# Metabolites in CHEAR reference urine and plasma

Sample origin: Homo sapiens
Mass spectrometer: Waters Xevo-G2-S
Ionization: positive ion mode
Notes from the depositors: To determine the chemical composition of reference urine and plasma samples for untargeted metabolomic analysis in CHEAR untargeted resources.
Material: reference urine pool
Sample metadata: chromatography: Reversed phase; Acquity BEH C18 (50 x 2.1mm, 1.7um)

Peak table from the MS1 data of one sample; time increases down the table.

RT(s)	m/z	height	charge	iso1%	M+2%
366	238.050	7.5e2	-	-	-
366	186.016	4.7e2	-	-	-
366	523.086	4.3e2	-	-	-
367	220.935	1.3e3	-	-	-
367	654.202	1.0e3	-	-	-
367	287.027	9.7e2	-	-	-
367	90.527	8.6e2	-	-	-
367	288.032	8.4e2	-	-	-
367	255.939	6.3e2	-	-	-
367	186.980	6.1e2	-	-	-
367	654.179	5.8e2	-	-	-
367	114.067	5.7e2	-	-	-
367	509.985	5.1e2	-	-	-
368	528.014	1.5e3	-	-	-
368	557.029	1.4e3	-	-	-
368	415.126	1.1e3	-	-	-
368	372.064	9.2e2	-	-	-
368	236.056	8.8e2	-	-	-
368	103.957	3.7e2	-	-	-
368	699.252	3.4e2	-	-	-
368	439.073	3.0e2	-	-	-
369	102.538	9.5e2	-	-	-
369	272.026	8.4e2	-	-	-
369	556.074	7.1e2	-	-	-
369	481.085	6.1e2	-	-	-
369	276.038	3.1e2	-	-	-
369	110.523	3.0e2	-	-	-
370	296.050	1.1e3	-	-	-
370	530.023	4.4e2	-	-	-
370	130.009	2.7e2	-	-	-
371	504.156	1.3e3	-	-	-
371	312.005	9.9e2	-	-	-
371	139.017	6.6e2	-	-	-
371	154.992	5.1e2	-	-	-
372	194.114	9.6e2	-	-	-
372	171.148	7.1e2	-	-	-
372	158.003	6.5e2	-	-	-
372	493.059	6.4e2	-	-	-
372	337.116	6.1e2	-	-	-
372	558.033	6.0e2	-	-	-
372	481.104	3.8e2	-	-	-
372	502.109	3.0e2	-	-	-
373	557.078	8.0e2	-	-	-
373	255.935	7.3e2	-	-	-
373	254.059	6.7e2	-	-	-
373	104.103	6.3e2	-	-	-
373	528.990	5.3e2	-	-	-
373	569.060	4.6e2	-	-	-
374	304.121	1.3e3	-	-	-
374	271.025	9.2e2	-	-	-
374	390.133	7.9e2	-	-	-
374	154.073	7.8e2	-	-	-
374	187.034	6.7e2	-	-	-
374	130.072	4.8e2	-	-	-
374	603.232	4.3e2	-	-	-
375	336.250	8.5e2	-	-	-
375	130.062	7.3e2	-	-	-
375	118.064	5.5e2	-	-	-
375	250.050	5.5e2	-	-	-
375	157.999	4.6e2	-	-	-
375	505.165	3.1e2	-	-	-
376	623.164	1.3e3	-	-	-
376	300.621	1.0e3	-	-	-
376	622.220	6.7e2	-	-	-
376	425.994	2.9e2	-	-	-
377	118.067	8.8e2	-	-	-
377	171.150	7.2e2	-	-	-
377	171.101	7.1e2	-	-	-
377	644.178	6.3e2	-	-	-
377	501.103	5.9e2	-	-	-
377	365.119	4.4e2	-	-	-
377	287.018	4.0e2	-	-	-
377	297.031	3.8e2	-	-	-
378	369.104	1.5e3	-	-	-
378	288.919	1.4e3	-	-	-
378	407.144	1.4e3	-	-	-
378	222.019	1.2e3	-	-	-
378	271.004	1.2e3	-	-	-
378	311.595	8.3e2	-	-	-
378	427.123	6.5e2	-	-	-
378	172.982	6.0e2	-	-	-
378	169.084	5.9e2	-	-	-
378	186.950	5.6e2	-	-	-
378	528.030	4.7e2	-	-	-
378	511.994	4.5e2	-	-	-
378	388.205	3.4e2	-	-	-
379	271.008	1.3e3	-	-	-
379	362.124	1.2e3	-	-	-
379	329.983	9.9e2	-	-	-
379	141.984	9.5e2	-	-	-
379	329.997	8.1e2	-	-	-
379	308.012	7.6e2	-	-	-
379	123.048	7.2e2	-	-	-
379	116.050	7.0e2	-	-	-
379	301.065	6.3e2	-	-	-
379	186.961	5.6e2	-	-	-
379	255.947	5.1e2	-	-	-
379	626.173	4.9e2	-	-	-
379	620.155	4.9e2	-	-	-
380	254.070	1.2e3	-	-	-
380	557.068	8.7e2	-	-	-
380	558.058	6.1e2	-	-	-
380	556.030	5.0e2	-	-	-
380	98.988	3.7e2	-	-	-
381	599.208	8.8e2	-	-	-
381	172.951	6.7e2	-	-	-
381	194.107	5.2e2	-	-	-
381	139.020	4.7e2	-	-	-
382	254.065	1.1e3	-	-	-
382	186.537	9.9e2	-	-	-
382	170.070	9.3e2	-	-	-
382	146.063	9.0e2	-	-	-
382	719.149	8.9e2	-	-	-
382	266.938	7.8e2	-	-	-
382	158.006	6.1e2	-	-	-
382	144.068	4.7e2	-	-	-
382	114.065	4.7e2	-	-	-
384	472.111	1.0e3	-	-	-
384	707.232	1.0e3	-	-	-
384	253.087	8.8e2	-	-	-
384	354.140	6.9e2	-	-	-
384	471.122	6.4e2	-	-	-
384	501.090	5.9e2	-	-	-
384	175.031	4.1e2	-	-	-
384	697.168	4.0e2	-	-	-
385	112.020	1.3e3	-	-	-
385	172.972	1.1e3	-	-	-
385	413.093	1.1e3	-	-	-
385	501.120	9.5e2	-	-	-
385	218.976	8.5e2	-	-	-
386	716.199	1.4e3	-	-	-
386	364.017	8.8e2	-	-	-
386	186.956	7.4e2	-	-	-
386	557.089	3.9e2	-	-	-
387	240.995	1.2e3	-	-	-
387	146.059	1.2e3	-	-	-
387	177.034	8.9e2	-	-	-
387	259.028	7.2e2	-	-	-
387	172.957	7.0e2	-	-	-
387	297.034	5.9e2	-	-	-
388	182.976	1.1e3	-	-	-
388	131.535	9.1e2	-	-	-
389	81.519	8.9e2	-	-	-
389	107.061	6.4e2	-	-	-
389	222.014	4.6e2	-	-	-
389	116.055	4.5e2	-	-	-
390	139.053	1.3e3	-	-	-
390	166.067	1.1e3	-	-	-
390	127.056	1.0e3	-	-	-
390	796.092	9.8e2	-	-	-
390	641.626	7.6e2	-	-	-
390	141.977	5.7e2	-	-	-
391	131.075	1.3e3	-	-	-
391	471.106	1.2e3	-	-	-
391	126.044	7.0e2	-	-	-
392	729.081	1.3e3	-	-	-
392	115.057	1.2e3	-	-	-
392	102.537	1.0e3	-	-	-
392	719.127	9.9e2	-	-	-
392	724.095	7.5e2	-	-	-
392	895.205	7.1e2	-	-	-
392	744.080	5.4e2	-	-	-
393	708.145	1.2e3	-	-	-
393	680.177	1.2e3	-	-	-
393	917.203	1.1e3	-	-	-
393	557.059	8.5e2	-	-	-
393	161.087	8.4e2	-	-	-
393	729.148	4.5e2	-	-	-
394	709.118	1.0e3	-	-	-
394	90.525	8.1e2	-	-	-
394	301.073	8.1e2	-	-	-
394	151.037	5.4e2	-	-	-
394	186.979	5.3e2	-	-	-
395	172.957	9.8e2	-	-	-
395	172.978	8.4e2	-	-	-
395	174.955	7.4e2	-	-	-
395	104.113	4.6e2	-	-	-
396	133.063	1.1e3	-	-	-
396	102.533	9.5e2	-	-	-
396	312.002	8.3e2	-	-	-
396	222.031	8.2e2	-	-	-
396	257.106	8.1e2	-	-	-
396	751.086	8.1e2	-	-	-
396	555.052	7.6e2	-	-	-
396	738.209	6.7e2	-	-	-
396	290.009	5.6e2	-	-	-
397	708.122	1.3e3	-	-	-
397	280.262	8.6e2	-	-	-
397	411.107	8.0e2	-	-	-
398	501.111	1.4e3	-	-	-
398	110.523	6.9e2	-	-	-
398	226.943	5.4e2	-	-	-
398	94.045	4.8e2	-	-	-
398	425.993	4.0e2	-	-	-
399	131.531	1.1e3	-	-	-
399	81.521	9.7e2	-	-	-
399	707.161	8.9e2	-	-	-
399	146.063	7.7e2	-	-	-
399	184.976	7.1e2	-	-	-
399	311.997	5.9e2	-	-	-
399	236.941	4.4e2	-	-	-
400	223.014	1.4e3	-	-	-
400	256.017	1.2e3	-	-	-
400	158.956	9.2e2	-	-	-
400	259.023	8.7e2	-	-	-
400	243.133	8.2e2	-	-	-
400	107.063	5.4e2	-	-	-
400	98.984	5.1e2	-	-	-
400	274.021	4.4e2	-	-	-
401	161.090	1.1e3	-	-	-
401	471.100	9.0e2	-	-	-
401	269.032	7.6e2	-	-	-
401	301.081	7.1e2	-	-	-
401	186.960	6.8e2	-	-	-
401	131.539	5.2e2	-	-	-
401	708.104	4.5e2	-	-	-
401	751.118	3.7e2	-	-	-
402	267.163	9.8e2	-	-	-
402	709.141	6.2e2	-	-	-
402	271.004	5.5e2	-	-	-
403	312.096	1.5e3	-	-	-
403	146.059	1.4e3	-	-	-
403	211.116	1.1e3	-	-	-
403	588.128	1.0e3	-	-	-
403	155.078	1.0e3	-	-	-
403	694.201	8.5e2	-	-	-
403	170.072	7.9e2	-	-	-
403	364.017	6.9e2	-	-	-
403	436.027	6.6e2	-	-	-
403	144.070	6.5e2	-	-	-
403	240.065	5.3e2	-	-	-
403	140.998	3.8e2	-	-	-
403	99.512	3.8e2	-	-	-
404	171.148	1.0e3	-	-	-
404	266.936	8.8e2	-	-	-
404	275.990	6.9e2	-	-	-
404	111.519	6.6e2	-	-	-
404	109.521	5.4e2	-	-	-
404	694.189	5.3e2	-	-	-
404	154.990	5.0e2	-	-	-
404	296.241	4.8e2	-	-	-
405	158.969	9.7e2	-	-	-
405	90.526	9.5e2	-	-	-
405	253.057	9.4e2	-	-	-
405	565.173	8.8e2	-	-	-
405	238.052	8.5e2	-	-	-
405	206.075	8.0e2	-	-	-
405	194.128	6.0e2	-	-	-
405	164.922	5.5e2	-	-	-
405	399.029	5.2e2	-	-	-
405	161.082	4.1e2	-	-	-
406	372.063	1.4e3	-	-	-
406	222.021	1.4e3	-	-	-
406	275.053	8.9e2	-	-	-
406	108.070	8.5e2	-	-	-
406	97.992	8.4e2	-	-	-
406	195.524	6.8e2	-	-	-
406	349.152	5.3e2	-	-	-
406	144.061	4.3e2	-	-	-
407	174.957	1.2e3	-	-	-
407	103.957	9.4e2	-	-	-
407	187.031	5.9e2	-	-	-
407	151.033	5.1e2	-	-	-
407	186.546	4.7e2	-	-	-
408	251.065	8.6e2	-	-	-
409	133.065	1.4e3	-	-	-
409	107.060	7.4e2	-	-	-
409	114.067	6.2e2	-	-	-
410	372.068	1.5e3	-	-	-
410	255.934	6.4e2	-	-	-
411	146.068	1.2e3	-	-	-
411	238.044	1.2e3	-	-	-
411	413.095	1.0e3	-	-	-
411	97.992	1.0e3	-	-	-
411	218.056	8.3e2	-	-	-
411	137.982	7.8e2	-	-	-
411	270.963	7.6e2	-	-	-
411	653.155	6.8e2	-	-	-
412	114.045	8.9e2	-	-	-
412	186.096	8.8e2	-	-	-
412	175.034	7.3e2	-	-	-
414	117.058	1.5e3	-	-	-
414	438.112	1.5e3	-	-	-
414	186.091	1.4e3	-	-	-
414	99.011	1.3e3	-	-	-
414	555.052	1.3e3	-	-	-
414	86.015	1.2e3	-	-	-
414	381.108	1.2e3	-	-	-
414	144.072	1.2e3	-	-	-
414	284.017	1.1e3	-	-	-
414	103.043	9.4e2	-	-	-
414	437.099	8.8e2	-	-	-
414	236.077	7.8e2	-	-	-
414	264.896	7.3e2	-	-	-
415	254.067	1.5e3	-	-	-
415	236.071	1.4e3	-	-	-
415	168.015	1.0e3	-	-	-
415	269.910	8.9e2	-	-	-
416	217.102	8.2e2	-	-	-
416	89.040	7.7e2	-	-	-
417	255.939	1.1e3	-	-	-
417	176.951	6.9e2	-	-	-
418	143.072	1.3e3	-	-	-
418	222.025	1.3e3	-	-	-
418	194.126	7.2e2	-	-	-
418	116.042	6.8e2	-	-	-
418	174.086	6.7e2	-	-	-
418	255.954	6.4e2	-	-	-
418	254.053	6.2e2	-	-	-
418	281.097	5.1e2	-	-	-
418	145.079	4.9e2	-	-	-
418	471.104	4.5e2	-	-	-
419	483.098	1.4e3	-	-	-
419	140.070	1.4e3	-	-	-
419	337.121	1.1e3	-	-	-
419	91.055	9.8e2	-	-	-
419	171.146	9.0e2	-	-	-
419	173.080	8.1e2	-	-	-
419	271.903	7.9e2	-	-	-
419	203.048	5.0e2	-	-	-
420	222.017	8.9e2	-	-	-
420	651.151	6.7e2	-	-	-
421	360.195	5.3e2	-	-	-
422	389.216	1.0e3	-	-	-
422	237.049	8.5e2	-	-	-
422	205.084	7.1e2	-	-	-
422	266.936	6.5e2	-	-	-
422	288.026	4.8e2	-	-	-
422	417.139	3.4e2	-	-	-
422	325.593	3.1e2	-	-	-
423	453.149	1.5e3	-	-	-
423	217.057	1.3e3	-	-	-
423	275.052	9.3e2	-	-	-
423	186.985	9.1e2	-	-	-
423	288.907	6.9e2	-	-	-
423	114.068	6.2e2	-	-	-
423	164.921	4.6e2	-	-	-
423	154.991	4.1e2	-	-	-
424	116.052	1.5e3	-	-	-
424	253.075	1.2e3	-	-	-
424	158.962	9.3e2	-	-	-
424	360.175	9.2e2	-	-	-
424	140.993	6.5e2	-	-	-
424	282.909	6.0e2	-	-	-
424	492.014	5.3e2	-	-	-
424	635.152	4.5e2	-	-	-
425	494.026	4.9e2	-	-	-
426	220.934	1.2e3	-	-	-
426	192.061	1.0e3	-	-	-
426	409.164	7.6e2	-	-	-
426	274.272	6.7e2	-	-	-
426	252.228	5.6e2	-	-	-
426	158.003	5.4e2	-	-	-
426	255.949	5.3e2	-	-	-
426	100.115	4.6e2	-	-	-
426	250.174	3.8e2	-	-	-
427	171.150	1.0e3	-	-	-
427	114.064	5.4e2	-	-	-
427	354.064	5.0e2	-	-	-
428	81.523	7.3e2	-	-	-
428	429.379	5.1e2	-	-	-
429	226.955	1.3e3	-	-	-
429	223.011	1.3e3	-	-	-
429	539.049	1.2e3	-	-	-
429	296.024	9.3e2	-	-	-
429	341.265	8.6e2	-	-	-
429	266.941	8.0e2	-	-	-
429	312.008	4.8e2	-	-	-
429	388.237	4.6e2	-	-	-
429	170.077	4.5e2	-	-	-
430	350.326	1.4e3	-	-	-
430	194.109	9.2e2	-	-	-
430	164.923	3.4e2	-	-	-
431	327.248	1.5e3	-	-	-
431	133.067	1.1e3	-	-	-
431	290.023	1.1e3	-	-	-
431	394.347	8.4e2	-	-	-
431	124.086	7.1e2	-	-	-
431	140.998	6.8e2	-	-	-
431	297.232	4.0e2	-	-	-
431	195.992	3.9e2	-	-	-
432	302.077	1.3e3	-	-	-
432	111.523	1.1e3	-	-	-
432	255.942	7.7e2	-	-	-
432	437.122	7.2e2	-	-	-
432	217.106	7.0e2	-	-	-
432	439.117	7.0e2	-	-	-
432	612.271	6.8e2	-	-	-
432	356.909	5.5e2	-	-	-
432	492.033	5.4e2	-	-	-
432	360.195	4.2e2	-	-	-
432	109.522	4.1e2	-	-	-
433	678.472	1.3e3	1	59	-
433	186.981	1.2e3	-	-	-
433	437.098	7.4e2	-	-	-
433	190.035	7.2e2	-	-	-
433	306.891	6.7e2	-	-	-
433	360.164	5.5e2	-	-	-
433	250.179	4.3e2	-	-	-
433	207.161	4.1e2	-	-	-
